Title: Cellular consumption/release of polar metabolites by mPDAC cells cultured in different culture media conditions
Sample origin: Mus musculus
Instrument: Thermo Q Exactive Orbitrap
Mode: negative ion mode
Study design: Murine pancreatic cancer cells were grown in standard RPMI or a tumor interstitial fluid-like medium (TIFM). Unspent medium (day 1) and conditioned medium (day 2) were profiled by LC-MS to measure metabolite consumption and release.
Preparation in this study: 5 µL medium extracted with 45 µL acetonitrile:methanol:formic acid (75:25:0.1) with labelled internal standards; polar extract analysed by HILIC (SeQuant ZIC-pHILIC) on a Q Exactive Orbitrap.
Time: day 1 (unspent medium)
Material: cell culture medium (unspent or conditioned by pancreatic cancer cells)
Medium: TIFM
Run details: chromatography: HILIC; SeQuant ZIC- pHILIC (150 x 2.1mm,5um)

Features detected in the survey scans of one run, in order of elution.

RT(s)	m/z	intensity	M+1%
718	168.522	2.3e4	-
718	361.964	2.1e4	-
718	121.031	1.9e4	-
720	287.965	9.2e4	-
720	365.944	8.6e4	-
720	94.994	5.6e4	-
720	685.119	4.7e4	-
720	378.984	4.4e4	-
720	281.007	3.8e4	-
720	440.977	3.2e4	-
720	160.964	3.1e4	-
720	234.961	2.5e4	-
720	300.981	2.4e4	-
720	369.950	2.1e4	-
721	358.954	2.5e5	13
721	510.969	1.9e5	22
721	492.958	5.2e4	30
721	588.947	4.3e4	-
721	370.982	3.6e4	-
721	545.043	3.4e4	-
721	443.921	3.3e4	-
721	522.895	2.3e4	-
721	123.990	2.3e4	-
721	143.109	2.2e4	-
721	157.125	2.1e4	-
721	291.972	2.0e4	-
722	414.981	1.8e5	14
722	261.029	4.9e4	-
722	164.985	3.2e4	-
722	637.912	3.1e4	-
722	400.966	2.4e4	-
722	662.400	2.0e4	-
723	96.978	1.9e5	-
723	133.012	1.1e5	-
723	341.943	4.3e4	-
723	514.909	4.0e4	-
723	203.058	2.6e4	-
723	292.202	2.0e4	-
724	221.033	1.5e5	-
724	125.025	4.3e4	-
724	140.073	2.7e4	-
724	342.940	2.1e4	-
726	275.091	4.3e4	-
726	137.988	2.5e4	-
726	272.934	2.1e4	-
727	170.998	2.0e5	-
727	350.912	5.6e4	-
727	224.918	3.6e4	-
727	499.153	2.2e4	-
727	118.999	2.2e4	-
727	220.025	2.0e4	-
728	135.946	1.4e5	-
728	350.097	7.3e4	-
728	314.890	2.5e4	-
728	188.419	2.3e4	-
729	276.105	1.3e5	-
729	270.928	7.0e4	-
729	96.961	6.6e4	-
729	293.178	4.6e4	-
729	277.966	4.2e4	-
729	350.864	3.1e4	-
729	325.187	2.9e4	-
729	188.417	2.2e4	-
729	260.894	2.2e4	-
729	305.998	2.2e4	-
730	332.901	6.5e4	-
730	504.871	6.4e4	-
730	332.862	3.6e4	-
730	149.010	3.3e4	-
730	485.137	2.8e4	-
730	474.846	2.8e4	-
730	253.886	2.3e4	-
730	265.150	2.2e4	-
732	254.884	1.6e5	-
732	78.919	4.8e4	-
732	188.094	4.3e4	-
732	286.914	4.2e4	-
732	231.943	3.9e4	-
732	311.171	3.4e4	-
732	474.178	2.9e4	-
732	157.052	2.8e4	-
732	122.010	2.1e4	-
732	310.012	2.0e4	-
733	136.045	2.5e5	-
733	272.885	1.0e5	-
733	411.093	9.5e4	20
733	336.901	8.0e4	27
733	195.907	6.9e4	-
733	137.942	6.8e4	-
733	414.880	3.7e4	-
733	302.003	2.1e4	-
733	236.931	2.1e4	-
734	173.959	2.3e5	-
734	210.933	9.1e4	-
734	298.120	6.7e4	-
734	330.864	4.2e4	-
734	297.975	3.6e4	-
734	313.934	3.4e4	-
734	159.479	3.4e4	-
734	116.036	2.9e4	-
734	253.079	2.7e4	-
734	335.905	2.6e4	-
734	553.752	2.3e4	-
735	240.075	7.1e4	-
735	292.894	6.0e4	-
735	233.926	6.0e4	-
735	311.904	4.6e4	-
735	184.063	3.2e4	-
735	140.920	3.0e4	-
735	196.905	2.3e4	-
735	288.911	2.0e4	-
735	396.869	2.0e4	-
736	208.936	2.6e5	-
736	252.886	1.6e5	-
736	174.956	1.5e5	-
736	235.956	1.3e5	-
736	80.917	4.7e4	-
736	184.970	3.4e4	-
736	234.923	3.3e4	-
736	120.013	3.0e4	-
736	275.938	2.6e4	-
736	209.936	2.4e4	-
736	155.948	2.3e4	-
738	154.949	1.8e5	-
738	192.913	2.8e4	-
739	212.061	2.2e5	-
739	188.941	4.3e4	-
739	194.050	2.4e4	-
739	194.942	2.2e4	-
739	160.951	2.0e4	-
740	226.944	2.4e5	-
740	166.969	8.2e4	-
740	205.037	6.6e4	-
740	147.041	6.3e4	-
740	94.994	5.7e4	-
740	159.482	3.8e4	-
740	238.130	3.5e4	-
740	382.900	2.7e4	-
740	154.063	2.7e4	-
741	76.971	2.1e5	-
741	96.978	2.1e5	-
741	148.966	1.3e5	-
741	496.899	8.4e4	26
741	122.969	4.0e4	-
741	74.025	2.7e4	-
741	405.110	2.5e4	-
741	264.954	2.3e4	-
743	400.910	1.9e5	19
743	199.971	1.1e5	-
743	245.954	1.1e5	-
743	334.961	8.3e4	-
743	323.932	8.2e4	32
743	94.984	5.8e4	-
743	478.888	3.9e4	-
744	138.981	3.9e4	-
744	653.200	3.3e4	-
744	132.869	2.7e4	-
745	156.938	1.1e5	-
745	324.929	5.7e4	-
745	169.987	4.5e4	-
745	166.966	3.4e4	-
745	633.215	2.8e4	-
746	246.951	8.7e4	-
746	353.152	7.9e4	-
746	306.069	5.7e4	-
746	158.011	5.4e4	-
746	191.018	3.9e4	-
746	255.094	3.7e4	-
746	243.049	3.2e4	-
746	367.453	2.9e4	-
746	271.321	2.1e4	-
746	288.013	2.1e4	-
746	134.866	2.0e4	-
747	136.045	1.6e5	-
747	423.938	4.3e4	-
747	630.215	4.0e4	-
747	709.129	3.0e4	-
747	314.603	2.3e4	-
747	316.103	1.9e4	-
749	227.080	2.2e5	-
749	315.105	1.5e5	-
749	633.134	1.4e5	28
749	94.978	5.7e4	-
749	655.115	5.5e4	34
749	731.110	2.5e4	-
749	753.092	2.3e4	-
750	285.124	5.5e4	-
750	258.923	5.4e4	-
750	184.038	2.2e4	-
751	88.989	2.3e5	-
751	288.952	7.7e4	-
751	162.962	2.4e4	-
751	163.989	2.2e4	-
751	154.089	1.9e4	-
752	270.105	1.3e5	-
752	264.962	6.6e4	-
752	210.974	5.7e4	-
752	189.042	4.1e4	-
752	174.964	3.8e4	-
752	312.902	3.7e4	-
752	456.087	2.7e4	-
752	287.956	2.7e4	-
752	157.125	2.1e4	-
752	143.109	2.0e4	-
753	310.905	2.5e5	-
753	96.961	1.9e5	-
753	262.955	1.5e5	-
753	116.929	1.0e5	-
753	90.995	8.0e4	-
753	200.988	7.7e4	-
753	406.906	7.1e4	21
753	370.872	5.9e4	31
753	292.894	5.8e4	-
753	340.933	4.3e4	-
753	366.930	3.9e4	-
753	298.916	3.9e4	-
753	290.959	3.6e4	-
753	484.884	3.5e4	-
753	228.934	2.5e4	-
753	212.981	1.9e4	-
755	352.112	1.4e5	-
755	87.009	1.2e5	-
755	124.008	7.6e4	-
755	255.086	7.5e4	-
755	276.934	6.4e4	-
755	247.059	5.6e4	-
755	263.955	2.0e4	-
755	115.922	2.0e4	-
756	132.924	1.1e5	-
756	216.983	8.6e4	-
756	272.073	4.2e4	-
756	273.885	2.3e4	-
757	76.971	2.2e5	-
757	348.905	1.3e5	-
757	272.924	7.8e4	-
757	271.927	6.9e4	-
757	166.959	5.4e4	-
757	172.972	4.9e4	-
758	252.917	8.3e4	-
758	94.978	6.7e4	-
759	174.939	1.3e5	-
759	118.943	1.0e5	-
759	98.026	3.6e4	-
759	271.343	2.2e4	-
761	359.005	6.4e4	-
761	158.936	4.7e4	-
761	224.251	3.0e4	-
761	88.005	2.9e4	-
761	76.342	2.2e4	-
762	450.952	1.9e5	21
762	190.994	1.8e5	-
762	216.911	1.7e5	-
762	138.972	1.1e5	-
762	98.957	8.0e4	-
762	523.381	6.1e4	-
762	190.989	5.6e4	-
762	244.966	3.9e4	-
762	116.961	2.2e4	-
762	98.827	2.1e4	-
763	191.043	2.0e5	-
763	378.994	6.8e4	-
763	218.946	4.4e4	-
763	104.004	4.3e4	-
763	94.972	2.8e4	-
764	196.925	1.9e5	-
764	191.050	1.6e5	-
764	637.929	1.0e5	-
764	301.016	1.0e5	-
764	250.988	7.6e4	-
764	332.954	4.5e4	-
765	391.035	1.6e5	-
765	374.970	9.7e4	-
765	77.015	6.6e4	-
765	294.401	5.7e4	-
765	245.160	4.7e4	-
765	90.019	4.2e4	-
765	137.984	3.9e4	-
765	104.414	3.9e4	-
765	130.846	3.9e4	-
765	133.802	3.2e4	-
765	74.235	2.9e4	-
767	383.050	2.5e5	-
767	191.060	2.2e5	-
767	191.002	2.0e5	-
767	190.982	2.0e5	-
767	217.018	1.8e5	-
767	212.991	1.8e5	-
767	159.487	1.5e5	-
767	199.046	8.9e4	-
767	155.000	7.2e4	-
767	216.021	6.6e4	-
767	865.186	6.4e4	-
767	469.733	5.7e4	-
767	143.036	5.6e4	-
767	256.744	5.5e4	-
767	159.428	5.3e4	-
767	135.032	4.4e4	-
767	107.594	4.3e4	-
767	411.496	4.0e4	-
767	158.589	3.9e4	-
767	80.141	3.8e4	-
767	97.989	3.6e4	-
767	119.947	3.4e4	-
767	78.090	3.3e4	-
767	93.007	3.2e4	-
768	196.038	2.1e5	-
768	310.971	1.4e5	-
768	134.037	1.1e5	-
768	523.370	6.8e4	-
768	250.850	5.9e4	-
768	405.032	5.8e4	-
768	360.119	5.1e4	-
768	117.436	4.8e4	-
768	162.539	4.7e4	-
768	128.692	4.6e4	-
768	506.356	4.6e4	-
768	152.924	4.5e4	-
768	149.317	4.2e4	-
768	115.975	4.2e4	-
768	89.206	4.2e4	-
768	138.028	4.1e4	-
768	237.873	3.9e4	-
768	129.057	3.8e4	-
768	121.884	3.8e4	-
768	179.925	3.8e4	-
768	74.216	3.8e4	-
768	111.491	3.8e4	-
768	103.898	3.7e4	-
768	82.637	3.6e4	-
768	150.204	3.6e4	-
768	99.419	3.5e4	-
768	146.692	3.3e4	-
768	96.133	3.3e4	-
768	90.031	3.2e4	-
768	88.771	3.1e4	-
768	79.106	3.0e4	-
768	74.206	2.2e4	-
769	147.031	1.9e5	-
769	753.663	9.9e4	-
769	662.396	7.5e4	-
769	449.955	7.4e4	-
769	197.527	5.8e4	-
769	184.704	5.2e4	-
769	301.904	4.9e4	-
769	586.765	4.9e4	-
769	211.733	4.6e4	-
769	165.602	4.4e4	-
769	119.313	4.2e4	-
769	105.937	4.2e4	-
769	173.091	4.0e4	-
769	168.752	4.0e4	-
769	144.137	3.7e4	-
769	86.409	3.4e4	-
769	113.812	3.4e4	-
769	74.844	3.2e4	-
769	102.876	3.2e4	-
769	109.239	3.2e4	-
769	98.792	3.2e4	-
769	107.046	3.2e4	-
769	75.477	3.0e4	-
770	231.001	1.5e5	-
770	159.484	1.3e5	-
770	116.026	1.2e5	-
770	423.932	1.0e5	-
770	234.985	6.0e4	-
770	232.615	5.7e4	-
770	188.418	5.7e4	-
770	92.470	5.1e4	-
770	97.521	4.9e4	-
770	221.008	4.7e4	-
770	205.874	4.6e4	-
770	384.527	4.4e4	-
770	136.086	4.3e4	-
770	395.754	4.1e4	-
770	94.773	4.0e4	-
770	320.557	3.9e4	-
770	74.222	3.4e4	-
770	123.869	3.2e4	-
770	88.799	3.0e4	-
770	93.443	3.0e4	-
770	72.690	2.6e4	-
771	423.939	1.5e5	-
771	159.543	6.3e4	-
771	350.360	5.2e4	-
771	109.795	4.6e4	-
771	216.296	4.4e4	-
771	74.220	4.3e4	-
771	115.603	4.2e4	-
771	105.986	4.1e4	-
771	85.250	3.9e4	-
771	329.088	3.8e4	-
771	340.593	3.7e4	-
771	85.188	3.4e4	-
771	115.957	3.2e4	-
771	78.766	2.5e4	-
773	213.003	2.2e5	-
773	191.038	1.8e5	-
773	191.041	1.6e5	-
773	159.425	6.1e4	-
773	384.521	4.7e4	-
